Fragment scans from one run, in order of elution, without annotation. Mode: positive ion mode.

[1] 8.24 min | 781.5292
781.5290 100
779.1804 1
777.5782 1
608.6970 1
527.1815 1
524.3494 1
523.3409 3
453.3031 1
451.2853 1
441.2000 1
363.2884 1
337.2712 1
283.1235 1
266.1499 1
229.0942 1
203.0335 1
117.0745 1
107.0855 1

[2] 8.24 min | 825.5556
825.5546 100
823.4401 1
801.1160 1
695.4753 1
644.3666 1
607.1704 1
599.1498 2
580.2263 1
577.2014 1
566.1868 1
565.2054 1
554.1941 1
508.2501 1
507.2434 2
501.2307 3
491.2536 1
490.7202 1
391.1461 1
372.1226 1
363.2769 1
350.1048 1
338.0475 1
337.2064 2
335.2546 2
322.9877 1
306.0739 1
295.1299 1
293.1800 1
219.0665 1
217.1226 1
213.0520 1
179.0653 1
169.1938 1
165.0149 1
163.0701 1
111.0442 1

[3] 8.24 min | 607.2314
607.2318 45
605.4231 100
537.2335 8
505.1665 9
386.1131 7
374.2389 5
367.2677 6
367.1508 19
366.1409 6
365.1357 21
364.2933 6
363.2894 21
354.1102 7
350.1465 18
349.1434 79
346.2442 18
345.2418 21
338.1000 14
333.0803 6
329.0665 6
299.0951 7
282.0765 13
281.0804 46
272.0679 10
268.1701 7
240.0871 6
229.0836 16
222.9445 5
221.1158 6
221.0823 6
213.0539 9
211.0785 6
187.1492 9
173.0558 5
164.1519 6
152.0663 5

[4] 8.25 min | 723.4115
723.4128 100
721.4550 1
571.2651 3
570.2585 7
502.2001 2
429.1817 1
417.1828 5
395.2719 3
369.2895 2
360.1590 2
337.2742 2
282.1915 1
282.1130 5
278.2249 3
277.2307 7
270.1133 2
267.2468 4
265.0833 2
259.0853 1
256.2045 2
255.1963 1
243.1462 1
238.1268 2
236.1075 3
223.2251 4
223.0746 2
222.2225 51
220.1099 2
188.1448 1
180.1719 3
166.1581 1
137.1310 6
121.0853 2
120.0806 16
100.1130 4
95.0878 2

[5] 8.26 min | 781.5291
781.5286 100
778.5931 1
777.5695 2
651.1950 1
641.9482 1
541.4622 1
533.6306 1
532.1270 1
524.3425 1
523.3679 2
521.1118 1
508.2412 1
500.1397 1
492.1581 1
487.1355 1
477.1672 1
469.1509 1
461.1485 1
459.2108 1
446.1541 1
397.2668 1
396.8613 1
367.1768 1
365.6526 1
331.0973 1
327.1555 1
282.0872 1
257.1329 1
227.1079 1
205.0553 1
203.1756 1
194.0562 1
175.1507 1
133.0893 1
95.0864 1
91.0651 1

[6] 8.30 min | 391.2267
391.2252 54
389.3043 13
389.2674 16
389.1243 42
371.2893 15
370.3481 12
360.0885 16
359.1120 11
359.0733 19
350.1441 14
349.1402 55
349.0521 19
331.0782 12
331.0465 18
321.1349 11
313.0769 17
309.1448 13
281.1100 13
269.1169 30
267.1057 18
266.0870 10
255.1034 100
255.0768 11
253.0899 20
242.0890 21
241.0842 51
229.0837 14
201.0527 21
176.0412 19
175.0387 83
163.1563 21
161.1347 16
159.0499 13
133.0282 17
109.0996 10
107.0838 12

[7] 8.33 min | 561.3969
561.3972 100
558.3369 1
547.2294 1
507.3246 1
507.2288 1
501.3586 3
470.2324 1
392.6989 1
375.1035 1
353.2257 1
337.1937 1
335.2252 1
335.1595 1
335.1235 3
331.2521 1
331.2151 1
331.1750 1
323.1566 1
313.1354 1
313.0522 1
298.0689 1
296.8554 1
296.0939 1
284.0558 1
252.1027 1
251.0656 2
217.1006 1
212.0937 1
203.0680 1
202.9639 1
164.1274 1
153.0534 1
123.0411 2
121.1027 1
119.0860 1
89.0482 1

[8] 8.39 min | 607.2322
607.2294 87
605.4111 14
605.2954 7
593.1536 6
590.3914 8
545.6790 6
506.1723 8
505.1571 8
491.1433 9
433.2076 6
386.1081 13
382.2199 6
377.1017 7
368.1690 8
366.1400 12
365.1361 100
350.1475 12
349.1407 38
346.2484 18
345.2360 28
343.0782 6
334.2597 6
287.0455 6
286.8902 6
281.1336 7
281.0749 9
273.9420 9
267.0604 6
265.0987 6
233.0991 6
224.0849 6
214.0385 6
207.1015 6
189.0595 8
161.1353 7
125.0560 7

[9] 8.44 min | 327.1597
327.1609 100
312.1363 4
303.6746 4
298.1106 4
297.1158 16
286.1139 4
285.1143 30
271.0986 51
270.0917 3
260.0938 4
259.0986 10
255.0678 6
254.0918 4
253.0892 6
245.0739 3
243.0668 4
241.0474 13
240.0743 13
239.0706 32
235.0831 3
230.0917 3
229.0469 5
227.0764 4
225.0888 3
217.1005 3
217.0515 10
213.0552 4
211.0726 5
210.0661 4
205.1662 3
202.9773 3
185.0638 3
183.0815 8
173.0600 3
137.0370 3
84.9603 4

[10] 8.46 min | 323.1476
323.1451 100
321.2523 29
321.1344 12
319.1045 8
302.9847 9
297.1119 42
294.0806 25
285.1028 8
283.0901 13
282.0812 14
281.0804 18
271.0938 17
263.0717 8
259.0910 8
253.0859 17
241.0459 38
238.1226 8
237.0582 9
237.0114 8
231.0670 8
228.0740 8
227.0676 15
213.0571 12
209.0851 14
205.1564 9
199.0722 9
185.0609 17
173.0600 15
161.1235 9
159.1173 15
155.0831 17
136.1095 11
116.0001 10
110.1034 8
109.1026 7
89.0617 7

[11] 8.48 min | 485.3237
485.3231 100
483.3193 13
483.2422 18
482.8713 19
467.3184 20
466.1787 13
455.1345 14
449.2681 13
427.3494 18
369.1111 13
367.9237 23
354.2908 17
321.2744 57
317.1100 13
297.1420 14
284.0927 15
259.0987 95
255.1040 21
247.1671 19
245.1218 20
245.0858 15
231.0649 21
229.0842 20
229.0517 20
222.1247 17
217.0302 13
205.0496 20
203.0660 21
197.1501 14
189.0500 22
187.1493 15
187.0403 37
155.0885 14
149.0141 13
139.1133 14
121.1009 23

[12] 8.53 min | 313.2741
313.2716 100
311.2595 5
311.1268 11
297.1045 4
291.6788 5
289.1632 4
274.1458 5
271.0913 5
258.0749 4
257.2515 5
257.0800 7
253.1022 4
243.1026 5
237.2285 5
237.0672 4
233.1493 7
230.0844 4
229.1035 6
215.0287 7
201.0973 6
197.0253 4
191.0306 4
187.1493 5
181.1002 7
173.1327 4
159.0371 5
157.1346 5
147.1171 5
123.1127 4
123.0833 4
111.0810 5
109.0973 8
97.1009 7
96.0913 6
95.0725 6
85.1019 5

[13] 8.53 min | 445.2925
445.2956 97
443.3377 18
443.2340 39
442.3409 13
436.1307 13
431.3140 15
409.2220 18
404.1941 33
403.1874 30
397.2017 12
344.2238 35
343.2241 100
337.2020 22
286.1761 10
285.1858 39
280.9099 14
257.1143 13
257.0778 10
241.1568 66
229.0826 26
190.0549 14
182.9495 11
179.0722 10
174.1321 15
163.1516 12
160.1199 15
157.9899 12
156.0865 10
147.1206 12
139.1133 10
137.0939 10
135.1189 18
131.1093 14
125.0570 14
99.0792 18
81.0300 41

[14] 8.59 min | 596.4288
596.4293 100
593.2029 7
560.2238 6
538.3930 14
537.3959 30
510.2323 5
494.3360 8
493.3303 16
483.1625 6
481.2657 6
424.1950 5
376.9495 5
371.0997 10
369.1020 11
349.1424 6
343.2323 6
343.0078 5
340.1206 5
339.0360 6
338.0952 6
335.2758 7
334.2528 6
313.1484 6
304.2072 6
243.2128 6
221.1496 6
213.1731 6
184.0923 7
181.0835 5
177.1660 11
172.1152 5
171.1212 5
166.0741 8
145.0654 9
123.0426 5
83.0492 21

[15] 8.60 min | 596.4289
596.4227 100
594.2912 7
594.2408 6
594.1973 8
545.3728 5
538.3826 12
537.3942 21
523.3412 7
494.3304 15
493.3279 14
484.1627 5
476.1826 6
396.7020 6
378.0932 6
373.1017 5
364.2714 6
363.2791 7
356.1740 5
350.1554 7
337.2015 5
335.2531 6
335.2202 6
320.2439 10
285.2128 5
282.0790 7
273.0834 8
264.0739 6
252.1013 6
239.0688 6
225.1714 6
204.0548 7
203.1846 5
198.0150 5
177.1293 5
173.1412 6
83.0487 20

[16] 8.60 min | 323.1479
323.1484 100
321.2084 7
321.1358 8
315.1635 5
314.0919 5
299.0847 10
297.1139 11
294.0722 6
285.1170 9
281.0795 54
279.1554 7
275.1127 6
266.0695 5
264.0923 6
263.0841 5
255.1270 7
255.0649 14
253.0741 6
239.1066 5
229.0878 5
226.0640 8
216.1254 6
208.0756 6
203.0338 6
201.1672 12
201.0246 5
195.0534 10
183.0860 6
183.0163 6
171.0194 5
168.0670 5
159.1078 6
153.0697 11
141.0234 7
115.0529 11
95.0790 7

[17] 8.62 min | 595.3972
595.3978 100
593.4277 10
593.3873 7
593.2407 21
583.6909 7
537.4010 17
495.2344 8
493.3340 19
476.1349 7
470.2627 7
455.1976 8
435.3321 11
432.2892 7
423.2944 8
410.6637 8
387.1129 7
337.2031 30
313.1453 8
295.1248 12
278.0361 7
263.1766 6
245.1187 12
229.0961 13
215.1813 8
201.1618 7
197.1315 10
197.1153 7
191.0770 6
182.1093 10
173.0922 6
171.1159 7
157.1024 7
147.1178 10
111.0397 6
107.0897 8
100.0751 10

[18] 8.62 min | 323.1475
323.1482 100
321.2874 4
321.2431 7
321.1379 3
317.7069 4
311.6783 3
300.0912 6
299.0934 6
297.1134 3
294.0753 7
282.0826 11
281.0790 50
273.1107 3
266.0720 2
265.2572 3
259.0973 8
251.1259 4
251.1007 2
245.0565 4
239.1335 3
239.0786 7
225.0948 3
217.0487 3
215.0717 3
210.1145 3
189.1616 2
185.0578 2
166.8635 3
163.0413 3
159.1198 3
155.0909 2
154.0745 4
153.0965 3
141.0346 3
133.1005 4
83.0870 3

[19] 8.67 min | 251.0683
251.0658 100
227.0945 7
201.0558 10
196.1150 13
195.0687 22
193.0401 10
187.0309 12
185.0902 12
182.9756 6
159.1158 11
152.0064 9
149.0842 9
130.0601 5

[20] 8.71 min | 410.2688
410.2685 100
408.2461 4
408.2003 3
405.1156 2
387.1128 3
352.1291 7
351.1226 5
343.2101 2
342.2056 3
277.1688 2
248.1328 4
231.0661 6
229.0796 3
225.1080 2
208.1275 2
187.0654 2
181.0706 5
180.0655 33
164.0732 4
161.1326 3
128.9826 2
122.0295 7
121.0275 87
107.0486 4
100.8882 2
96.0797 2
93.0363 2
79.0540 3

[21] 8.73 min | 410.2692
410.2739 78
408.1833 9
407.0517 7
389.3059 7
387.1993 9
380.9708 9
377.0178 7
367.7069 7
366.1732 7
353.1269 16
352.2964 8
352.1252 100
351.1263 37
337.1800 7
313.1821 19
300.1278 8
283.1369 8
250.0768 11
234.0703 7
232.0670 86
231.0676 61
190.0693 9
180.0648 29
173.0267 20
163.0749 7
162.0247 7
161.1340 9
152.1109 7
149.0580 8
147.0805 7
145.0977 7
135.0791 13
122.0291 12
121.0645 10
121.0291 87
119.0875 8

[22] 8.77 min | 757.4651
577.8168 3
577.3108 4
405.1963 5
404.1935 25
403.1888 100
381.2039 6
379.2685 3
378.2701 19
377.2675 61

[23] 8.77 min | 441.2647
441.2664 91
439.3102 4
439.2336 4
439.1208 6
422.2765 3
421.2742 8
404.1945 8
403.1881 67
394.2350 5
393.2361 12
382.2164 5
381.2080 10
355.2113 6
338.2054 5
337.2041 21
325.1451 3
320.1922 3
319.1946 14
315.2789 3
314.2786 22
313.2758 100
287.2197 3
274.0803 4
273.0776 9
259.0966 3
239.2328 3
223.0947 3
201.0536 7
183.0424 92
155.0090 28
137.0569 5
127.0154 13
98.9834 11
90.9761 4
85.1002 4
81.0687 6

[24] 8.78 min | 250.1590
250.1608 100
238.9522 3
236.1388 4
235.1347 54
234.1287 62
232.1138 6
228.0922 5
223.1308 3
221.1190 12
220.1109 55
219.1052 4
218.0950 6
209.1202 2
206.0974 10
205.0866 20
204.0791 10
203.0868 8
201.0636 4
196.1105 5
195.1057 8
195.0622 4
194.0972 4
193.0979 5
192.0790 6
191.0858 3
190.0755 3
181.0871 4
180.0822 4
177.0879 3
167.0725 3
157.0877 3
147.0685 3
144.0823 3
142.0625 2
123.0799 3
93.0559 3

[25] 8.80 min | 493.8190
493.8195 100
485.3155 3
484.8106 2
480.3254 4
479.8188 5
451.8117 1
437.2866 1
430.7914 1
430.2860 1
428.2714 2
424.2832 1
423.7811 4
423.2787 5
395.2681 1
394.7706 3
373.7452 2
367.7432 1
367.2387 2
366.7361 4
338.2124 1
324.1940 1
322.1895 1
317.2024 2
310.6936 1
310.1957 2
265.0810 2
251.1647 1
250.1597 9
246.1512 1
236.1342 1
235.1362 2
234.1291 1
229.1204 1
220.1084 2
213.1243 1
197.1098 1

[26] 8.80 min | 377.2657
377.2620 100
375.1270 13
371.1043 9
366.6683 8
357.1435 9
335.1281 9
330.0121 13
325.1503 17
318.1833 9
317.0639 10
315.0807 11
313.1467 8
305.1321 9
285.0382 10
275.0945 8
273.1556 9
271.0942 16
270.1293 13
266.2088 10
253.0913 11
223.0738 10
214.1179 9
209.1334 19
205.0987 9
185.1320 8
161.0959 8
160.0529 16
158.0870 10
157.0667 10
147.1213 9
135.1170 12
129.0717 8
109.1027 19
107.0505 8
97.0668 16
79.0536 8

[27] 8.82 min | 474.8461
472.4208 3
469.3629 3
455.3713 3
453.3331 6
452.3231 3
437.3419 2
423.3267 4
418.3104 6
397.2855 3
370.2873 3
369.2845 5
362.1136 3
361.7702 3
352.2550 4
340.2618 5
340.1968 3
327.2493 3
295.2340 3
284.1930 5
270.1765 7
270.1146 3
267.2457 6
251.0709 5
249.0773 3
245.1222 7
229.0846 5
227.1750 13
226.1712 3
213.1602 3
213.0582 3
199.1820 13
171.1081 4
143.1188 3
137.0514 3
95.0839 3
86.0963 100

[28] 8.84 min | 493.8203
493.8192 100
491.2920 1
485.3108 1
480.3272 3
479.8230 5
423.7885 1
423.2771 2
419.1863 2
394.7698 1
380.7416 1
367.2337 2
366.7372 2
317.6814 1
310.7025 1
310.1937 4
301.1893 2
297.6994 1
291.1855 1
290.6955 2
287.1234 1
282.1491 1
279.2270 1
267.1029 2
265.0828 4
251.1617 1
251.0648 1
250.1617 5
241.1304 1
235.1331 1
231.0666 2
220.1158 1
209.1126 1
203.1094 1
177.0186 1
152.1452 1
136.0408 1

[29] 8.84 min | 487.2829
487.2799 100
485.3271 4
485.1099 1
472.8442 1
471.3515 3
432.2368 6
431.2351 18
429.3037 2
415.3131 2
376.1723 6
375.1726 17
341.2510 1
340.2914 3
339.2903 14
319.1073 9
299.2354 1
279.2527 2
265.0847 2
264.0496 3
263.0461 12
259.0984 3
245.1233 2
243.1028 2
227.0632 1
189.1604 1
189.0546 1
175.0396 2
149.1308 2
148.9965 28
135.1190 3
125.0940 1
121.0982 2
109.0996 1
97.0997 3
86.0957 5
79.0562 2

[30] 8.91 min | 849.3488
849.3489 5
609.2634 9
608.2600 41
607.2520 100
605.2330 3
578.2374 2
576.2355 5
575.2342 11
565.2390 2
557.2089 2
547.2327 5
505.1852 4
503.1972 2
502.2029 4
491.2354 2
487.1955 2
476.2505 2
476.2190 2
475.2501 4
475.2259 3
461.2384 2
459.2146 3
446.2066 2

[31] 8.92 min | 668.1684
668.1686 35
611.1464 11
610.1442 58
609.1519 37
608.1492 100
608.0446 4
580.1479 5
557.7675 5
553.1344 5
552.1657 5
537.1393 11
536.1190 10
535.1099 7
523.0980 5
522.0981 5
520.0959 16
510.1325 9
508.1341 11
507.1263 13
506.1137 9
492.0956 7
482.1341 16
481.1486 8
480.1339 23
478.1172 7
478.0761 6
468.1359 4
465.1227 6
462.1102 4
452.1064 5
349.1386 8
346.2443 12
345.2390 18
313.1379 5
229.0806 5
98.0565 4

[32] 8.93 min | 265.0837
265.0854 100
262.1713 14
244.1556 16
221.1487 5
221.0287 15
218.0690 23
216.9877 10
211.9691 8
207.0322 8
203.1366 15
196.0960 18
195.0496 10
177.0450 13
165.1667 12
160.0326 13
152.0020 11
151.0777 10
117.9581 15

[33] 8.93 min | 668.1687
668.1735 32
611.1379 9
610.1545 35
609.1497 47
608.1476 100
579.2604 7
552.1581 6
538.1475 7
537.1221 10
535.1107 11
534.1202 9
522.0845 8
520.0961 10
510.1348 8
508.1323 18
507.1236 7
506.1238 17
493.1131 15
481.1371 7
480.1390 23
478.0813 6
444.1922 7
411.0996 10
407.3202 7
396.0425 6
386.1143 6
362.1425 6
349.1396 13
345.2442 20
313.1523 7
296.0763 7
243.1741 14
229.0856 7
161.1332 9
137.0946 6
109.0695 7

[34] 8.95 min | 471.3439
471.3444 100
469.3420 2
469.2973 2
453.3524 4
437.3289 3
425.2115 2
398.1637 2
397.3118 2
380.1987 2
368.1953 2
367.1516 2
350.1378 3
324.1671 2
321.2722 4
297.1837 2
261.1049 3
252.0696 2
245.1233 6
235.2380 2
233.1249 2
232.1542 2
231.1245 2
230.0870 3
229.0833 9
221.1867 2
214.0664 2
209.1871 3
205.0876 2
197.0922 2
189.0493 5
181.0874 2
170.0422 3
151.0757 2
137.0588 2
121.0656 2
80.0196 2

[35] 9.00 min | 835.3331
835.3320 100
804.3036 13
803.3131 16
759.3069 9
611.2679 6
610.2580 6
609.2640 14
608.2609 70
607.2537 94
589.2444 7
579.2802 5
575.2313 22
563.2776 6
549.2494 12
548.2349 12
547.2347 33
536.2362 8
535.2365 13
534.2271 5
533.2082 7
520.2385 6
509.2620 9
501.1965 5
487.2054 13
477.2227 8
476.2115 8
475.2135 12
447.2114 18
405.1784 5
398.1625 6
324.1154 5
251.1145 6
245.0843 6
225.1406 8
214.0527 6
213.0544 31

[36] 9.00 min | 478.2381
478.2339 35
475.3118 8
464.2233 9
458.3486 8
455.3158 16
439.2880 8
438.3105 12
430.4178 8
427.1664 10
411.2756 13
375.1941 14
373.0767 8
371.1009 16
348.0673 11
321.0693 11
316.2096 10
310.1272 8
299.0606 10
292.2054 8
269.0819 26
252.0771 10
251.1603 19
251.0705 100
250.1604 87
235.1318 9
234.1252 18
228.0188 8
224.0247 8
221.1148 15
220.1110 9
214.0567 15
213.0531 8
212.0865 8
207.0347 9
175.0362 8
173.1341 8

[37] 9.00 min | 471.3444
471.3430 100
469.3390 27
457.2868 15
455.3529 15
454.3344 22
453.3348 25
451.0360 16
434.1031 14
337.1110 15
335.1448 18
298.0054 17
259.1665 15
256.2093 14
255.1120 16
245.1154 35
243.0693 14
241.0868 16
235.1344 28
233.1364 15
231.0741 15
229.1609 19
229.0871 19
223.1318 18
184.9647 15
176.0705 15
163.1405 19
159.0200 18
158.0742 13
148.0514 15
141.0929 15
141.0188 13
136.0081 16
133.0987 14
123.0415 13
121.1039 20
108.0563 17

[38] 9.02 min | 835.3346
835.3308 73
704.2638 10
610.2581 13
609.2606 25
608.2542 51
607.2536 71
553.7132 9
548.2437 21
547.2372 21
522.2159 14
509.2632 15
503.2140 14
487.2928 18
476.1909 10
475.2139 19
473.1953 10
459.1772 9
454.1684 10
430.1420 8
392.1245 9
379.2199 10
355.6956 11
343.0798 9
321.1484 9
309.8034 9
284.0324 12
281.1369 9
265.0885 8
239.1097 11
229.0874 10
214.0605 13
213.0540 100
204.0701 9
203.0342 8
197.1079 9
183.0655 8

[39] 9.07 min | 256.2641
256.2645 71
244.0753 14
243.0669 4
241.0822 4
231.0987 4
230.0536 9
229.0860 4
229.0490 100
227.0703 40
226.0605 8
217.0879 7
217.0491 25
215.0356 6
213.0852 5
213.0537 13
205.0481 13
203.0374 6
202.0875 8
202.0249 12
201.0563 16
200.0451 5
199.0732 4
189.0563 31
187.0429 10
185.0599 4
178.0586 4
177.0542 8
173.1336 4
173.0571 4
171.0800 5
161.0598 4
135.0477 5
119.0558 4
111.1169 5
99.0788 4
88.0752 8

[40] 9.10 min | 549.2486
549.2516 100
547.4001 20
547.3461 11
546.3814 17
526.7632 11
521.2520 18
515.3671 11
511.2156 16
505.3230 11
503.2484 51
497.1035 14
489.3978 14
478.2291 14
477.4815 14
458.2672 11
439.1604 14
433.1996 17
423.0822 13
420.2307 15
405.2098 22
361.2522 12
353.1954 15
321.2416 14
305.2071 12
298.1109 13
270.0943 14
243.1189 11
229.0869 25
182.9782 11
177.0585 14
164.0458 12
144.1667 15
139.0746 15
133.0834 14
119.0900 12
90.9805 17

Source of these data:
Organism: Citrus sinensis
Mass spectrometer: maXis 4G
Preparation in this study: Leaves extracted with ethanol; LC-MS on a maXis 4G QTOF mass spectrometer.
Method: maXis 4G LC-MS
Material: leaf
Extract: ethanol
Study: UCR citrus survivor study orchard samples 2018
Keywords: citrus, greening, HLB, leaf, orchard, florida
